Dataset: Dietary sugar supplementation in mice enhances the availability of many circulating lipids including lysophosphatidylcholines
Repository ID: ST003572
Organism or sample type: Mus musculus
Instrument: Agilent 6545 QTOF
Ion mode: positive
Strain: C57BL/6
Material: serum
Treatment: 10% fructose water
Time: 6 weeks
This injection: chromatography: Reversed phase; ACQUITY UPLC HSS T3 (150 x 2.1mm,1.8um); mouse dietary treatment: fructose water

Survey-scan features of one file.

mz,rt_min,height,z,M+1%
453.4,6.72,4.3e2,-,-
528.4,6.72,3.5e2,-,-
748.8,6.73,8.6e2,-,-
184.1,6.73,4.2e2,-,-
281.3,6.73,3.4e2,-,-
440.4,6.78,3.2e2,-,-
792.8,6.79,7.5e2,-,-
257.3,6.79,3.2e2,-,-
528.4,6.80,3.7e2,-,-
321.2,6.81,8.9e2,-,-
952.6,6.81,3.6e2,-,-
1012.7,6.81,3.0e2,-,-
588.8,6.81,2.9e2,-,-
892.5,6.82,3.4e2,-,-
1342.7,6.82,3.3e2,-,-
572.4,6.82,2.6e2,-,-
482.4,6.83,1.6e3,1,35
411.2,6.83,1.5e3,-,-
214.9,6.83,2.7e2,-,-
820.5,6.84,3.7e2,-,-
634.5,6.84,3.7e2,-,-
425.2,6.84,3.4e2,-,-
512.3,6.86,4.7e2,-,-
498.3,6.87,8.9e2,-,-
412.2,6.87,4.7e2,-,-
632.8,6.87,2.5e2,-,-
390.9,6.88,3.3e2,-,-
525.4,6.89,2.8e2,-,-
804.5,6.90,4.7e2,-,-
776.5,6.90,3.1e2,-,-
748.8,6.90,9.5e2,-,-
283.3,6.91,1.3e3,-,-
572.4,6.94,3.5e2,-,-
936.6,6.94,3.6e2,-,-
1166.7,6.95,4.1e2,-,-
716.4,6.95,3.7e2,-,-
239.1,6.96,3.5e2,-,-
672.4,6.96,3.3e2,-,-
438.4,6.97,1.3e3,-,-
307.3,6.97,4.9e2,-,-
528.4,6.97,3.5e2,-,-
892.5,6.97,3.1e2,-,-
610.8,6.98,3.9e2,-,-
236.9,6.98,3.8e2,-,-
864.5,6.98,3.6e2,-,-
264.9,6.99,3.9e2,-,-
283.3,7.00,1.5e3,-,-
650.4,7.00,1.1e3,-,-
660.5,7.00,3.2e2,-,-
412.9,7.03,4.6e2,-,-
651.4,7.03,4.4e2,-,-
482.3,7.04,6.8e2,-,-
257.3,7.04,4.4e2,-,-
394.4,7.04,5.2e2,-,-
498.3,7.04,4.9e2,-,-
434.8,7.04,3.9e2,-,-
411.2,7.07,6.4e2,-,-
672.4,7.07,2.7e2,-,-
660.6,7.09,3.7e2,-,-
588.8,7.09,3.0e2,-,-
632.8,7.09,2.5e2,-,-
616.5,7.12,2.7e2,-,-
610.8,7.15,2.9e2,-,-
836.7,7.16,2.8e2,-,-
864.5,7.19,3.4e2,-,-
1100.8,7.19,3.2e2,-,-
908.6,7.20,2.7e2,-,-
412.9,7.21,3.9e2,-,-
1166.7,7.21,3.1e2,-,-
546.4,7.22,5.2e2,-,-
572.4,7.23,2.9e2,-,-
352.3,7.24,3.4e2,-,-
264.9,7.24,3.7e2,-,-
527.4,7.24,3.5e2,-,-
672.4,7.26,3.5e2,-,-
1320.7,7.28,3.8e2,-,-
908.6,7.28,3.3e2,-,-
214.9,7.29,4.2e2,-,-
528.9,7.29,3.2e2,-,-
952.6,7.29,2.5e2,-,-
372.4,7.31,7.0e2,-,-
660.8,7.31,4.0e2,-,-
608.4,7.31,3.5e2,-,-
672.5,7.32,3.8e2,-,-
1166.7,7.33,3.4e2,-,-
462.8,7.33,4.8e2,-,-
1012.7,7.34,3.2e2,-,-
420.3,7.34,3.0e2,-,-
440.4,7.35,3.8e2,-,-
390.9,7.35,3.3e2,-,-
528.4,7.36,4.0e2,-,-
820.5,7.36,3.0e2,-,-
892.5,7.37,4.3e2,-,-
628.5,7.37,3.0e2,-,-
919.6,7.43,6.3e2,-,-
696.4,7.43,5.2e2,-,-
1290.6,7.43,4.4e2,1,83
412.9,7.43,3.1e2,-,-
672.5,7.43,2.7e2,-,-
698.3,7.44,3.7e2,-,-
1360.7,7.45,4.7e2,1,87
710.4,7.46,1.1e3,1,46
918.6,7.46,1.1e3,-,-
628.5,7.46,5.5e2,-,-
835.3,7.46,4.7e2,-,-
581.2,7.46,4.6e2,-,-
874.5,7.46,4.3e2,-,-
847.5,7.46,4.0e2,-,-
813.3,7.46,3.3e2,-,-
640.3,7.47,6.4e2,-,-
697.3,7.47,5.6e2,-,-
888.5,7.47,4.0e2,-,-
462.8,7.47,3.3e2,-,-
616.5,7.50,4.1e2,-,-
820.5,7.51,3.0e2,-,-
483.3,7.53,9.2e2,-,-
341.3,7.53,3.4e2,-,-
551.4,7.54,3.3e2,-,-
628.5,7.55,5.0e2,-,-
680.3,7.55,3.9e2,-,-
504.3,7.56,5.9e2,-,-
420.3,7.56,4.4e2,-,-
572.4,7.56,3.7e2,-,-
550.4,7.57,9.3e2,-,-
264.9,7.58,5.0e2,-,-
528.9,7.58,3.1e2,-,-
864.5,7.58,3.6e2,-,-
820.5,7.58,3.3e2,-,-
284.3,7.58,2.7e2,-,-
588.8,7.58,2.7e2,-,-
678.5,7.58,2.4e2,-,-
622.4,7.59,5.3e2,-,-
434.8,7.60,3.7e2,-,-
908.6,7.64,3.7e2,-,-
430.4,7.65,1.2e3,1,38
1100.8,7.66,3.1e2,-,-
214.9,7.67,4.9e2,-,-
540.4,7.67,7.3e2,-,-
257.3,7.67,4.9e2,-,-
441.4,7.67,2.7e2,-,-
412.9,7.68,4.8e2,-,-
354.3,7.71,4.1e2,-,-
678.5,7.71,2.7e2,-,-
584.5,7.72,8.2e2,-,-
564.6,7.72,3.3e2,-,-
660.5,7.72,2.9e2,-,-
484.4,7.73,2.9e2,-,-
836.8,7.75,3.4e2,-,-
1012.7,7.75,3.3e2,-,-
1166.7,7.78,3.5e2,-,-
660.8,7.78,3.4e2,-,-
716.4,7.79,5.6e2,-,-
632.8,7.79,3.5e2,-,-
616.5,7.80,3.6e2,-,-
864.5,7.80,3.0e2,-,-
770.5,7.81,6.6e2,-,-
1320.7,7.81,3.6e2,-,-
748.8,7.82,8.9e2,-,-
820.5,7.82,3.0e2,-,-
756.4,7.83,1.1e3,1,38
473.4,7.84,3.0e2,-,-
540.4,7.85,7.5e2,-,-
496.4,7.86,1.0e3,1,28
214.9,7.86,3.1e2,-,-
748.8,7.87,8.0e2,-,-
283.3,7.88,1.6e3,-,-
285.2,7.88,6.3e2,-,-
672.4,7.88,3.5e2,-,-
283.3,7.92,1.5e3,-,-
257.3,7.92,3.5e2,-,-
616.5,7.92,2.8e2,-,-
1320.7,7.95,3.3e2,-,-
430.4,7.97,4.5e2,-,-
281.3,7.97,2.8e2,-,-
864.5,7.98,3.3e2,-,-
632.8,7.98,3.1e2,-,-
473.4,7.99,3.3e2,-,-
748.8,8.01,8.1e2,-,-
452.4,8.01,7.0e2,-,-
484.4,8.01,3.0e2,-,-
716.4,8.05,3.9e2,-,-
434.8,8.06,4.1e2,-,-
336.3,8.06,1.2e3,1,33
455.5,8.07,6.9e2,-,-
1100.8,8.07,2.9e2,-,-
748.8,8.09,7.1e2,-,-
442.4,8.09,6.3e2,-,-
212.2,8.09,4.2e2,-,-
337.3,8.09,3.7e2,-,-
236.9,8.09,3.0e2,-,-
564.6,8.09,2.5e2,-,-
228.2,8.10,3.3e2,-,-
528.9,8.10,3.1e2,-,-
473.4,8.10,2.9e2,-,-
398.4,8.10,2.9e2,-,-
376.3,8.11,1.2e3,-,-
748.8,8.12,7.0e2,-,-
572.4,8.13,3.6e2,-,-
610.8,8.13,3.6e2,-,-
408.4,8.16,3.9e2,-,-
540.4,8.16,3.8e2,-,-
820.5,8.16,3.0e2,-,-
528.4,8.18,3.3e2,-,-
864.5,8.18,2.9e2,-,-
616.5,8.19,3.2e2,-,-
1012.7,8.21,3.1e2,-,-
1144.7,8.21,4.5e2,-,-
1100.8,8.21,2.9e2,-,-
748.8,8.23,8.0e2,-,-
212.2,8.24,3.7e2,-,-
892.5,8.24,3.5e2,-,-
298.3,8.25,7.6e2,-,-
377.3,8.25,3.3e2,-,-
337.3,8.26,3.1e2,-,-
484.4,8.26,3.2e2,-,-
496.4,8.29,3.7e2,-,-
716.4,8.30,3.8e2,-,-
660.7,8.30,3.6e2,-,-
733.5,8.30,3.2e2,-,-
864.5,8.31,2.7e2,-,-
408.4,8.32,3.9e2,-,-
214.9,8.32,3.6e2,-,-
1188.7,8.32,2.6e2,-,-
270.3,8.33,1.0e3,-,-
1012.7,8.33,3.2e2,-,-
528.4,8.33,3.2e2,-,-
936.6,8.34,2.6e2,-,-
1166.7,8.35,3.8e2,-,-
704.5,8.35,2.7e2,-,-
484.4,8.35,3.0e2,-,-
572.4,8.38,3.0e2,-,-
711.5,8.40,5.0e2,-,-
712.0,8.41,4.8e2,-,-
908.6,8.42,2.6e2,-,-
588.8,8.43,3.1e2,-,-
452.4,8.45,3.8e2,-,-
257.3,8.45,4.4e2,-,-
632.8,8.45,2.8e2,-,-
690.0,8.46,4.7e2,-,-
616.5,8.46,3.4e2,-,-
689.5,8.47,5.7e2,-,-
660.7,8.47,3.4e2,-,-
776.5,8.47,2.4e2,-,-
563.6,8.50,7.4e2,1,46
990.7,8.50,5.2e2,-,-
265.3,8.50,4.3e2,-,-
434.8,8.50,3.7e2,-,-
672.4,8.54,3.4e2,-,-
1320.7,8.56,2.5e2,-,-
667.5,8.57,6.5e2,-,-
668.0,8.57,4.4e2,-,-
283.3,8.59,1.6e3,-,-
466.4,8.59,3.9e2,-,-
257.3,8.60,3.3e2,-,-
645.5,8.61,8.1e2,-,-
408.4,8.62,3.1e2,-,-
646.0,8.63,6.6e2,-,-
236.9,8.63,2.6e2,-,-
892.5,8.64,4.1e2,-,-
528.4,8.64,3.3e2,-,-
484.4,8.64,3.1e2,-,-
952.6,8.65,2.5e2,-,-
716.4,8.67,3.4e2,-,-
1166.7,8.68,3.7e2,-,-
456.8,8.68,2.4e2,-,-
616.5,8.69,3.5e2,-,-
623.5,8.70,8.9e2,-,-
660.7,8.70,4.6e2,-,-
624.0,8.71,6.7e2,-,-
908.6,8.71,3.2e2,-,-
214.9,8.74,3.4e2,-,-
265.3,8.76,3.6e2,-,-
610.8,8.78,3.7e2,-,-
632.8,8.78,3.5e2,-,-
601.9,8.79,6.1e2,-,-
601.4,8.80,9.1e2,1,32
820.5,8.80,3.6e2,-,-
616.5,8.80,2.9e2,-,-
326.3,8.82,1.5e3,1,24
398.4,8.82,7.7e2,-,-
864.5,8.82,2.9e2,-,-
716.4,8.83,4.1e2,-,-
370.4,8.83,3.5e2,-,-
572.4,8.84,4.6e2,-,-
579.4,8.87,1.0e3,-,-
528.4,8.88,2.8e2,-,-
672.4,8.89,3.4e2,-,-
669.3,8.89,3.1e2,-,-
434.8,8.89,4.1e2,-,-
579.9,8.90,6.8e2,-,-
257.3,8.90,4.8e2,-,-
473.4,8.91,1.4e3,1,39
228.2,8.91,8.8e2,-,-
458.4,8.91,5.3e2,-,-
616.5,8.91,2.9e2,-,-
408.3,8.92,1.2e3,-,-
792.8,8.92,8.1e2,-,-
748.8,8.92,6.0e2,-,-
424.3,8.94,3.9e2,-,-
487.4,8.95,4.2e2,-,-
456.8,8.95,2.9e2,-,-
370.4,8.96,3.1e2,-,-
748.8,8.97,7.5e2,-,-
557.9,8.97,6.6e2,-,-
660.7,8.98,4.2e2,-,-
557.4,8.98,7.9e2,-,-
1034.7,8.99,2.9e2,-,-
1188.7,9.01,2.8e2,-,-
597.4,9.02,5.8e2,-,-
610.8,9.02,4.2e2,-,-
660.8,9.03,4.2e2,-,-
908.6,9.03,2.6e2,-,-
219.2,9.03,3.2e2,-,-
588.8,9.03,2.5e2,-,-
1122.7,9.04,3.5e2,-,-
484.4,9.04,3.2e2,-,-
535.9,9.06,4.4e2,-,-
574.4,9.08,7.3e2,-,-
572.4,9.08,4.6e2,-,-
682.8,9.08,2.9e2,-,-
535.4,9.08,7.3e2,-,-
529.4,9.08,7.0e2,-,-
528.4,9.09,3.5e2,-,-
632.8,9.09,3.4e2,-,-
892.5,9.09,3.2e2,-,-
672.4,9.09,3.0e2,-,-
864.5,9.10,3.2e2,-,-
678.5,9.10,2.8e2,-,-
748.8,9.12,6.6e2,-,-
575.4,9.12,3.7e2,-,-
265.3,9.13,2.5e2,-,-
858.7,9.14,2.7e2,-,-
660.7,9.16,4.3e2,-,-
214.9,9.18,3.4e2,-,-
616.5,9.18,3.4e2,-,-
748.8,9.19,6.8e2,-,-
572.4,9.19,3.1e2,-,-
513.4,9.20,7.2e2,-,-
513.9,9.20,3.9e2,-,-
792.8,9.21,7.0e2,-,-
484.4,9.22,3.4e2,-,-
748.8,9.23,7.1e2,-,-
1166.7,9.23,3.7e2,-,-
936.6,9.23,2.5e2,-,-
632.8,9.25,3.2e2,-,-
964.7,9.26,3.6e2,-,-
434.8,9.27,4.0e2,-,-
1012.7,9.27,4.2e2,-,-
1188.7,9.27,2.7e2,-,-
748.8,9.28,6.0e2,-,-
491.4,9.28,5.6e2,-,-
491.9,9.28,5.2e2,-,-
1122.7,9.28,3.3e2,-,-
616.5,9.28,3.1e2,-,-
610.8,9.29,3.8e2,-,-
412.9,9.31,4.2e2,-,-
265.3,9.31,3.2e2,-,-
431.2,9.32,4.1e2,-,-
858.7,9.32,3.1e2,-,-
572.4,9.32,2.5e2,-,-
678.5,9.33,5.5e2,-,-
848.5,9.33,3.4e2,-,-
682.8,9.34,3.4e2,-,-
748.8,9.37,7.0e2,-,-
257.3,9.39,4.0e2,-,-
469.4,9.39,3.8e2,-,-
920.7,9.39,3.6e2,-,-
704.5,9.39,2.6e2,-,-
456.8,9.42,3.6e2,-,-
221.2,9.45,5.6e2,-,-
487.4,9.46,8.1e2,-,-
716.4,9.46,3.6e2,-,-
430.4,9.47,1.1e3,1,32
250.2,9.47,7.5e2,-,-
193.2,9.47,5.2e2,-,-
408.3,9.47,1.5e3,1,28
228.2,9.47,1.1e3,-,-
226.2,9.48,4.3e2,-,-
704.5,9.48,3.5e2,-,-
211.2,9.49,5.4e2,-,-
198.2,9.49,3.6e2,-,-
453.2,9.50,7.3e2,-,-
424.3,9.50,6.2e2,-,-
760.5,9.50,4.1e2,-,-
266.2,9.50,3.2e2,-,-
554.3,9.51,5.0e2,-,-
456.8,9.51,3.1e2,-,-
748.8,9.52,6.7e2,-,-
214.9,9.52,3.2e2,-,-
540.3,9.53,8.1e2,-,-
876.7,9.53,5.0e2,-,-
1166.7,9.53,3.1e2,-,-
660.5,9.54,4.8e2,-,-
610.8,9.54,3.3e2,-,-
724.4,9.56,7.7e2,-,-
738.5,9.56,4.8e2,-,-
1012.7,9.56,3.6e2,-,-
257.3,9.57,3.3e2,-,-
725.5,9.58,3.9e2,-,-
1122.7,9.59,3.0e2,-,-
